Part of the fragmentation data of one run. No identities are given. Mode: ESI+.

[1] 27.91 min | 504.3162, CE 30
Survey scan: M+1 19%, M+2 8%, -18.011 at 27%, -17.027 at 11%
88.112;999
123.081;392
66.162;310
55.981;268

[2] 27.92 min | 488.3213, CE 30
88.112;999
59.060;486
166.568;483
116.381;470
85.123;444
161.041;411
74.332;396

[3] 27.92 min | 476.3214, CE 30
88.112;999
59.060;816
466.842;687
336.049;660
95.978;647
178.094;639
434.188;628
62.059;608
104.961;583
133.967;572

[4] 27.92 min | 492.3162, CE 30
97.065;999
59.060;698
116.958;689
71.090;600
54.917;594

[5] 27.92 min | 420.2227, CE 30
74.096;999
113.060;569
155.064;564
97.065;542
217.029;519
59.060;501
174.031;496

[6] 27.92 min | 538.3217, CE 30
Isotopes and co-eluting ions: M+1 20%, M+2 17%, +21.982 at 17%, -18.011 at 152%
197.076;999
260.235;835
69.097;816
99.920;789

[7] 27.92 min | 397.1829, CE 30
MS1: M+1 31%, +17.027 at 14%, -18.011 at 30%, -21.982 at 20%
397.187;999
123.042;882
193.213;843
109.943;819
250.980;799
297.959;789

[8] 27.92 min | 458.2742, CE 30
88.112;999
74.096;735
217.793;484
322.937;406

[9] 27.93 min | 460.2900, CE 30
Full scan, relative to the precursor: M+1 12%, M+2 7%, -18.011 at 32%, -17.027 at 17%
88.112;999
66.003;706
176.930;640
113.998;624

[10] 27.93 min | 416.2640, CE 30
88.112;999
53.359;362
88.593;352
97.065;340
61.870;299
146.439;283

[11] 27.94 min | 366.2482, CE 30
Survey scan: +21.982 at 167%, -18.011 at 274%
199.757;999
189.239;863
333.265;861

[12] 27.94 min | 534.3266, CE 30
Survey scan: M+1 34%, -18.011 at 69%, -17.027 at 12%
88.112;999
72.825;837
469.698;822
61.344;816
61.052;789
72.624;785
82.646;781
251.544;760
199.703;741
174.467;723

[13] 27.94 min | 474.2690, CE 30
88.112;999
68.357;406
160.636;354
82.879;350
422.636;341
86.264;340

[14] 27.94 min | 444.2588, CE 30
88.112;999
152.687;879
52.298;839
261.773;775
110.975;753
75.633;731
282.646;713

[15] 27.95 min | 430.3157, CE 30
88.112;999
123.081;569
228.215;453
289.736;429
56.970;398
57.019;384

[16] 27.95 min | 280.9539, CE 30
104.992;999
104.804;172
86.748;144
75.290;142

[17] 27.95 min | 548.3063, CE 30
88.112;999
59.060;705
99.044;672
97.064;463

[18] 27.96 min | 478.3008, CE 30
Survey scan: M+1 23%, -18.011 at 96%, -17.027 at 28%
97.064;999
88.112;817
455.935;542
55.003;445

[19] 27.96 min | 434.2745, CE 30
88.112;999
59.060;991
74.096;876
249.837;640
115.075;632
125.925;569
287.932;533

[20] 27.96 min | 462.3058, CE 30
88.112;999
99.044;522
169.086;451
102.127;442
113.060;430
97.065;397
59.060;375
147.978;339

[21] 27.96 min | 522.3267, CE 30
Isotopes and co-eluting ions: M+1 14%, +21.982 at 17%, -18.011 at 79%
88.112;999
99.044;711
479.362;701
59.060;673
265.982;672

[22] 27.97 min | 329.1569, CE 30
148.173;999
153.485;995
116.854;974
169.061;959
52.385;922

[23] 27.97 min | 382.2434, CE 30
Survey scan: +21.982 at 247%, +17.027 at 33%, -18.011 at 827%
168.997;999
63.462;792
128.903;770

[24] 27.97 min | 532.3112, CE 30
88.112;999
59.060;806
221.192;534
102.127;526
72.071;508

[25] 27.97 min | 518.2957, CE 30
88.112;999
368.191;637
84.299;619
102.129;604
206.438;597
224.317;574
58.265;551

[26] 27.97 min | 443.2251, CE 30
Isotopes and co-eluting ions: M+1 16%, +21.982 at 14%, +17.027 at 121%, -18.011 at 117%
59.060;999
88.112;600
167.590;557
204.658;521
57.400;495
113.647;469

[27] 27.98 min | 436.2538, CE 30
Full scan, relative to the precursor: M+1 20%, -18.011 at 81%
74.097;999
95.876;588
112.057;578
97.066;556
53.990;519

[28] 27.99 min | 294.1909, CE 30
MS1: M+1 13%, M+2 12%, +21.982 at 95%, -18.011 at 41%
100.031;999
73.793;950
126.619;938
205.133;927
115.295;878
140.582;859
73.828;802

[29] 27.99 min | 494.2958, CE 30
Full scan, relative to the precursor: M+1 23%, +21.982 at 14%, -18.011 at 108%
97.065;999
195.135;558
99.962;546
151.033;487

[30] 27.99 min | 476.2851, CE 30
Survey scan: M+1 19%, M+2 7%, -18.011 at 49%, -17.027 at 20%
88.112;999
123.080;844
97.065;679
113.060;593
126.886;567

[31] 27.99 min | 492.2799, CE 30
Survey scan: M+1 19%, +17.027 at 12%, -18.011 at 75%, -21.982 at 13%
74.096;999
80.019;764
88.112;736
95.085;649
154.019;648

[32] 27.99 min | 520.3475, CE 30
88.112;999
59.060;644
99.044;521
225.766;495
113.060;471

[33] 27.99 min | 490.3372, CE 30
88.112;999
332.101;315
326.192;312
74.097;303
59.061;299

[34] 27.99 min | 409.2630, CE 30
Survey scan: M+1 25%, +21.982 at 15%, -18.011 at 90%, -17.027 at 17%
167.515;999
347.386;994
262.584;943
195.515;942
312.728;925
79.490;894
123.858;888
82.770;873

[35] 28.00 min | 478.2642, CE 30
97.065;999
99.044;936
61.098;647
51.270;606
278.410;555
155.104;547
103.734;544
57.289;541
84.256;541
69.345;510
68.291;493
95.766;472
52.634;456

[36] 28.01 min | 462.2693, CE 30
88.112;999
99.044;574
102.128;573
115.075;572
117.157;479
113.058;476

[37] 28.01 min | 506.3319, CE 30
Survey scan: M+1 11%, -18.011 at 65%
88.112;999
99.044;486
80.083;354
59.060;347
503.196;339
97.065;331
482.449;305
92.957;286

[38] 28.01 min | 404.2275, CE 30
88.112;999
136.358;424
133.511;400
74.311;389
93.382;371
134.595;355

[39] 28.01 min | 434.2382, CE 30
74.096;999
101.060;605
88.112;586
97.065;517
220.191;433
369.949;423
135.900;370

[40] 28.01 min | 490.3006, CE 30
88.112;999
74.096;498
250.963;332
59.060;315
305.693;312

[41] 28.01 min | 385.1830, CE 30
123.042;999
88.112;751
97.065;684
338.865;559
369.335;543
79.040;517
322.373;495

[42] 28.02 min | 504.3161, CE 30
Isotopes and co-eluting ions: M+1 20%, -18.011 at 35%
88.112;999
97.065;617
59.060;547
143.382;420
73.442;395
59.717;386

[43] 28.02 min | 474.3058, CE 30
88.112;999
90.934;366
273.056;360
180.985;323

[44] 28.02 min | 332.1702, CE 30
169.086;999
88.112;836
106.929;758
136.844;754
61.062;731

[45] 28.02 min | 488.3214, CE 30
88.112;999
59.060;701
333.992;356
76.964;335
237.793;330
293.983;303
289.027;302
81.997;278

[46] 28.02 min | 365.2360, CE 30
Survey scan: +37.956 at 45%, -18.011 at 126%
104.993;999
179.106;928
221.742;920
59.060;806

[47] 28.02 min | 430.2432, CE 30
88.112;999
65.024;468
182.115;422
242.151;408

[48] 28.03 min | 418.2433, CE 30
88.112;999
74.096;731
59.060;480
99.044;431
63.043;400
180.205;385
237.269;301
212.255;300

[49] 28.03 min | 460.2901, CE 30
88.112;999
102.128;554
119.085;497
392.761;447
215.067;377

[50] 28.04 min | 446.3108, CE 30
88.112;999
102.128;484
260.109;320
56.964;311
402.677;298
162.190;264

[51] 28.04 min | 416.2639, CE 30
88.112;999
130.091;372
91.952;349
118.073;334
163.832;326

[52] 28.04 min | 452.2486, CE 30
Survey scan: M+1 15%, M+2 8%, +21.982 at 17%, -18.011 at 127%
123.080;999
73.064;734
61.049;664
241.916;619

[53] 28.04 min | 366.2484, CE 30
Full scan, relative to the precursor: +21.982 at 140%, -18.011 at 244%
198.723;999
209.360;951
93.862;872
63.327;867
77.305;860
105.054;807
178.890;798

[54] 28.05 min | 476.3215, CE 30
88.112;999
59.060;844
73.053;725
389.359;717
445.714;648

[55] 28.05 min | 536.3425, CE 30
123.080;999
113.060;988
77.335;809
142.717;791
59.700;719
97.020;718

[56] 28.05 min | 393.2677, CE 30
99.044;999
231.874;842
218.899;835
258.158;751

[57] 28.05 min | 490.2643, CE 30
88.112;999
59.060;671
74.096;562
123.081;509
97.065;438
91.945;396
104.934;367

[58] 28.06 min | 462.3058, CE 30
88.112;999
102.127;456
97.064;430
59.060;425
101.060;418
123.081;385
240.739;344

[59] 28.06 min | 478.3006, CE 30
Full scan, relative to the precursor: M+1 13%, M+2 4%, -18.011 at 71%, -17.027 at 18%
97.064;999
59.060;761
328.380;658
211.808;556
269.274;549

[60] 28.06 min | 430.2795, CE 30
88.112;999
56.098;403

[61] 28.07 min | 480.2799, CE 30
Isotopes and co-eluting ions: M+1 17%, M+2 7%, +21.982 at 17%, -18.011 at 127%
59.060;999
240.257;917
416.255;850
62.932;773

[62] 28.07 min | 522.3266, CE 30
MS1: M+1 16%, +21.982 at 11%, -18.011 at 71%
88.112;999
113.059;831
299.587;729
99.700;703
122.281;686

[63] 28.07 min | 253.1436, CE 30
123.080;999
230.137;799
136.909;727
134.867;656

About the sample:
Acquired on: Thermo Orbitrap ID-X Tribrid
Method: positive mode lipidomics, C18
Run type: pooled QC
This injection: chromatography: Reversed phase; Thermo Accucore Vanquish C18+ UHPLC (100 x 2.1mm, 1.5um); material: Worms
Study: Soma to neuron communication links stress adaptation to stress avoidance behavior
